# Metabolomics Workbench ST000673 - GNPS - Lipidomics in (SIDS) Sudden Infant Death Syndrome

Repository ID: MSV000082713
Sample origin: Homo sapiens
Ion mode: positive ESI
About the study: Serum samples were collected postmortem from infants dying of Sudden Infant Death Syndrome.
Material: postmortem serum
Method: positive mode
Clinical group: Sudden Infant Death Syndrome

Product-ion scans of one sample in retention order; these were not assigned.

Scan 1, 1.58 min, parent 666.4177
• 554.3416,999
• 184.0722,570
• 606.1497,414
• 649.3638,338
• 519.3331,302
• 497.3232,296
• 631.4793,267
• 507.3144,249
• 606.2528,239
• 568.3262,221

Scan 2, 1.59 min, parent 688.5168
• 688.5143,999
• 671.3956,233
• 503.3070,130
• 671.4878,45
• 133.0860,29
• 177.1111,18
• 89.0610,14
• 459.2804,14
• 518.3169,13
• 257.1704,10

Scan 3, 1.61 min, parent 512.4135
• 512.4142,999
• 327.2006,463
• 495.3938,199
• 133.0852,118
• 177.1123,59
• 89.0612,52
• 477.3935,48
• 459.3799,41
• 441.3739,24
• 221.1397,22

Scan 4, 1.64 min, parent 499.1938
• 499.1954,999
• 457.1514,284
• 184.0728,121
• 186.0765,85
• 481.3343,81
• 185.0765,68
• 250.9797,37
• 413.2522,28
• 104.1072,27
• 187.0784,26

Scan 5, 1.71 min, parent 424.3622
• 424.3561,999
• 239.1481,779
• 407.3354,376
• 133.0856,169
• 89.0607,106
• 407.2544,66
• 177.1114,49
• 155.0096,25
• 195.1218,24
• 85.0292,18

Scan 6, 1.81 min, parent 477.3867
• 435.1699,999
• 229.0018,682
• 183.0413,332
• 379.1035,183
• 165.0325,114
• 417.1330,108
• 319.1946,100
• 441.3824,100
• 435.2035,83
• 459.3781,80

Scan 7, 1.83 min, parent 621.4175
• 621.4147,999
• 522.3539,128
• 341.1868,81
• 563.4249,23
• 184.0714,14
• 505.2837,13
• 585.4033,12
• 504.3428,9
• 523.3524,7
• 319.1922,7

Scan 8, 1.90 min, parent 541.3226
• 505.4279,999
• 506.4259,723
• 523.4329,655
• 219.1731,590
• 281.2454,356
• 524.4387,344
• 470.3957,279
• 488.4164,258
• 523.3814,217
• 469.4183,200

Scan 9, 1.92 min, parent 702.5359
• 702.5314,999
• 685.4137,261
• 503.3002,138
• 685.5048,44
• 133.0867,35
• 642.3119,21
• 177.1121,19
• 221.1354,15
• 89.0607,14
• 257.1741,14

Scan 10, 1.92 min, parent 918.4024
• 918.4013,999
• 638.1545,639
• 510.3535,108
• 594.1667,53
• 532.3459,29
• 521.1307,28
• 656.1644,28

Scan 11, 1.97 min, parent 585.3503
• 585.3528,999
• 550.4528,431
• 568.4644,286
• 532.4426,134
• 59.0637,116
• 97.0763,74
• 567.3871,68
• 171.1472,62
• 473.2597,44
• 514.4417,43

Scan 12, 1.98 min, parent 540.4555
• 505.4230,999
• 523.4316,614
• 487.4174,374
• 469.3980,268
• 482.3540,197
• 473.2491,65
• 223.1634,60
• 459.4313,54
• 532.3453,46
• 510.3564,45

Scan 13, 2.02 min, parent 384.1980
• 233.1883,999
• 384.1967,504
• 272.0740,173
• 162.1039,77
• 121.0642,73
• 349.3029,64
• 163.1104,61
• 136.0178,35
• 164.0181,30
• 255.1263,21

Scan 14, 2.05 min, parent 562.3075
• 562.3087,999
• 74.0983,123
• 531.2719,84
• 545.2610,55
• 545.2852,54
• 527.3989,51
• 119.0849,40
• 503.2407,32
• 533.3516,26
• 263.1282,25

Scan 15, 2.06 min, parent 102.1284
• 102.1284,999
• 60.0471,516
• 60.0840,158
• 58.0685,78
• 74.0980,57
• 72.0836,22
• 57.0722,17

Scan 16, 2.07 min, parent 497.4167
• 497.4132,999
• 184.0724,995
• 479.3315,454
• 461.4002,451
• 443.3862,410
• 377.1996,256
• 104.1083,253
• 185.0748,232
• 433.3994,188
• 461.3869,115

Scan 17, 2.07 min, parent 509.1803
• 509.1846,999
• 453.1157,320
• 223.0496,150
• 436.1585,138
• 380.0989,128
• 397.0638,108
• 379.0880,101
• 492.2281,97
• 241.0590,44
• 323.0417,42

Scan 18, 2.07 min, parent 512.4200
• 184.0723,999
• 494.3490,778
• 185.0755,414
• 186.0773,287
• 104.1074,205
• 456.1362,191
• 327.2005,123
• 495.4020,87
• 105.1097,75
• 125.0000,59

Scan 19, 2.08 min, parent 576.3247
• 576.3250,999
• 531.2729,351
• 88.1133,186
• 119.0855,140
• 263.1281,57
• 397.2002,57
• 411.1780,35
• 133.0641,30
• 307.1199,23
• 433.1546,19

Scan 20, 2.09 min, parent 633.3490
• 616.1749,999
• 573.4153,958
• 102.1276,510
• 571.1746,176
• 534.2841,168
• 377.1957,133
• 532.3278,123
• 103.0842,115
• 498.1402,111
• 100.1149,95

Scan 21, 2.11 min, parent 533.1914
• 382.1823,999
• 533.1912,703
• 474.2658,700
• 231.1735,309
• 161.0947,138
• 473.2621,113
• 175.1111,57
• 104.1077,53
• 119.0860,50
• 328.2910,49

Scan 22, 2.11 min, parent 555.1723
• 555.1719,999
• 404.1632,228
• 538.4084,6

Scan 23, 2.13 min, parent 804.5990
• 804.5954,999
• 591.3592,104
• 548.3046,35
• 133.0855,18
• 177.1121,18
• 547.3251,11
• 787.5640,11
• 104.1076,11
• 787.6025,7
• 533.1960,7

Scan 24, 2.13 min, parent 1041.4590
• 553.2534,999
• 510.3530,497
• 1041.4583,380
• 511.3560,376

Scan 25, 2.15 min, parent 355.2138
• 295.1940,999
• 355.2150,130
• 313.2065,24
• 296.2002,24

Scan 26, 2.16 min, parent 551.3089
• 534.1945,999
• 383.1858,729
• 534.2794,347
• 382.1819,256
• 295.1945,229
• 231.1731,123
• 232.1765,108
• 119.0862,63
• 161.0958,55
• 551.3101,48

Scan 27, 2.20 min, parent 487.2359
• 487.2369,999
• 235.1093,268
• 281.0688,192
• 217.0972,125
• 444.2575,66
• 151.0515,43
• 430.0901,43
• 434.3654,26
• 431.1728,17
• 133.0414,14

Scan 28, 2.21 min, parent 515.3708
• 515.3696,999
• 265.1769,248
• 247.1654,180
• 273.1810,157
• 434.4077,72
• 452.4196,68
• 291.1912,60
• 462.4022,53
• 444.3908,39
• 480.4079,34

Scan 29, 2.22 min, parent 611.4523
• 295.1941,999
• 551.4337,742
• 576.4709,114
• 594.4768,100
• 355.2159,65
• 313.2046,45
• 558.4528,37
• 404.3615,22
• 524.3678,20

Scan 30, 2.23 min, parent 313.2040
• 295.1945,999
• 149.0231,563
• 91.0555,542
• 205.0857,139

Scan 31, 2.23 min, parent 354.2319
• 295.1929,999
• 354.2305,387
• 336.2198,90
• 271.1358,71
• 337.2879,56
• 296.2035,53
• 337.2180,45
• 313.1982,44
• 88.1158,35
• 337.2555,34

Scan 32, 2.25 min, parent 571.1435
• 571.1484,999
• 511.3046,49
• 508.2589,49
• 386.2149,26
• 413.1863,24
• 553.3095,21
• 553.4100,21
• 420.3884,18
• 315.1949,15
• 511.1427,13

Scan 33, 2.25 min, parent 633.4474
• 633.4475,999
• 573.4152,222
• 616.1707,148
• 616.5252,42
• 498.1457,29
• 551.4352,25
• 377.1997,22
• 282.2536,21
• 557.1630,20
• 571.1812,19

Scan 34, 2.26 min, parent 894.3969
• 894.3914,999
• 638.1556,705
• 594.1685,105
• 656.1689,82
• 521.1390,54
• 832.5396,19
• 579.1247,15

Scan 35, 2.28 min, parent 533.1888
• 382.1843,999
• 533.1946,750
• 231.1729,296
• 474.2660,212
• 161.0958,152
• 477.1825,138
• 119.0860,106
• 473.2596,52
• 237.1668,52
• 471.3413,48

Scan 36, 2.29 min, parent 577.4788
• 577.4814,999
• 532.2765,388
• 559.4737,250
• 119.0850,82
• 375.3682,67
• 321.2188,59
• 517.3460,58
• 120.0909,56
• 391.3588,54
• 321.2058,53

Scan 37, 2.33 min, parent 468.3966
• 468.3936,999
• 433.3659,789
• 415.3562,721
• 451.3743,348
• 283.1742,329
• 405.3706,248
• 391.3564,200
• 397.3465,101
• 133.0862,66
• 89.0610,45

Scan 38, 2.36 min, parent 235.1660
• 235.1684,999
• 179.1038,150
• 220.1243,110
• 57.0734,41
• 205.0955,24
• 190.0888,18
• 156.0751,16
• 217.1597,15
• 98.9798,13
• 83.0902,9

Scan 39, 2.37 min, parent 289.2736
• 191.1801,999
• 272.1118,715
• 272.1548,477
• 236.2010,444
• 58.0669,440
• 72.0858,368
• 110.1014,152

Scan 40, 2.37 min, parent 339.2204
• 321.2114,999
• 283.1671,136
• 219.0172,80
• 279.0440,46
• 256.9657,33
• 158.9963,33
• 114.9576,22
• 222.1476,21

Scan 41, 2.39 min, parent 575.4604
• 575.4623,999
• 557.4537,237
• 543.3989,150
• 515.3501,112
• 546.3582,102
• 539.4453,89
• 487.2762,71
• 389.3382,56
• 321.2091,50
• 493.3619,46

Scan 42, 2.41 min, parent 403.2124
• 403.2122,999
• 321.2099,626
• 343.2014,127
• 362.2271,40
• 362.2444,38
• 368.3309,24
• 259.0965,16

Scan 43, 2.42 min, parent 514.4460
• 433.4000,999
• 451.4112,863
• 461.3965,831
• 497.4140,659
• 479.4074,457
• 514.4395,417
• 443.3864,287
• 263.2313,100
• 265.2499,99
• 321.3190,68

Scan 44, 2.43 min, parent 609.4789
• 327.2260,999
• 609.4734,208
• 592.4650,27
• 574.4479,26
• 592.3357,26

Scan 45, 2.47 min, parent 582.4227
• 524.3685,999
• 582.4214,142
• 184.0719,130
• 506.3571,76
• 104.1078,23

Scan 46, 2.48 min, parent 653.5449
• 653.5377,999
• 637.2987,422
• 371.2257,189
• 581.2318,95
• 546.3401,74
• 333.2043,70
• 59.0641,60
• 524.3585,58
• 219.1729,53
• 184.0747,32

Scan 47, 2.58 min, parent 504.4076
• 504.4063,999
• 461.2628,445
• 341.3056,93
• 443.2560,88
• 487.2383,37
• 85.0279,30
• 469.3414,25
• 381.2899,21
• 241.2251,18
• 431.1680,17

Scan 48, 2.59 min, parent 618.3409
• 88.1134,999
• 531.2720,565
• 119.0862,136
• 340.2512,100
• 88.0771,74
• 397.2009,69
• 339.2447,59
• 559.1525,53
• 558.3417,38
• 263.1266,32

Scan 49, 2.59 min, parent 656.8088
• 639.3085,999
• 637.3037,715
• 640.3107,406
• 583.2469,385
• 581.2438,297
• 656.8092,182
• 525.1767,90
• 654.3279,90
• 527.1899,89
• 638.3089,88

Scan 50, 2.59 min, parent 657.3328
• 640.3114,999
• 657.3278,362
• 584.2490,278
• 637.3026,166
• 638.3069,155
• 583.2440,94
• 528.1863,51
• 582.2435,49
• 581.2424,44
• 616.1737,44

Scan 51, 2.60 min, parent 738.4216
• 738.4157,999
• 637.3016,181
• 102.1292,177
• 581.2409,87
• 525.1714,23
• 100.1139,17
• 102.0926,16
• 659.2851,14
• 101.1113,14

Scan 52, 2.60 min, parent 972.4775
• 637.3018,999
• 654.3290,291
• 972.4753,204
• 581.2405,144
• 638.3038,117
• 655.3311,31

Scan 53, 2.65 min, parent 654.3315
• 637.3004,999
• 581.2383,305
• 525.1769,120
• 654.3265,120
• 393.0846,46
• 337.0225,37
• 469.1158,32

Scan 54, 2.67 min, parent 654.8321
• 638.3074,999
• 637.3037,812
• 581.2409,384
• 582.2450,314
• 525.1791,104
• 526.1827,75
• 393.0854,38
• 337.0234,37

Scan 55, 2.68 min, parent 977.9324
• 977.9238,999
• 659.2805,375
• 696.3463,93
• 660.3019,76
• 660.2711,45
• 659.7943,30
• 133.0873,27
• 447.3571,25
• 249.1834,19

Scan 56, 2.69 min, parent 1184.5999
• 531.2726,999
• 1184.5934,508
• 637.2998,198
• 548.2983,78
• 654.3337,75
• 397.2007,52
• 119.0853,23
• 263.1251,20
• 307.1164,20

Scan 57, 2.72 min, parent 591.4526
• 591.4514,999
• 184.0732,339
• 532.2755,250
• 59.0637,55
• 119.0858,41
• 531.2797,24
• 398.2027,19
• 573.4476,17
• 120.0898,15
• 337.2314,13

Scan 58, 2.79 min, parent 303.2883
• 88.1143,999
• 107.0698,847
• 59.0652,706
• 220.1120,621
• 286.2068,615
• 220.9730,541
• 244.1251,497
• 220.0812,486
• 89.1141,412
• 89.0665,412

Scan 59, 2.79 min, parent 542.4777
• 479.4449,999
• 489.4258,501
• 461.4345,488
• 525.4464,420
• 542.4741,418
• 507.4351,295
• 471.4168,243
• 265.2518,68
• 443.4208,51
• 507.3271,45

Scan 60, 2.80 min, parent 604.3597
• 604.3572,999
• 74.0985,252
• 531.2763,136
• 544.3763,35
• 546.3441,34
• 119.0875,32
• 263.1280,28
• 397.1938,27
• 568.4020,22
• 544.3500,19
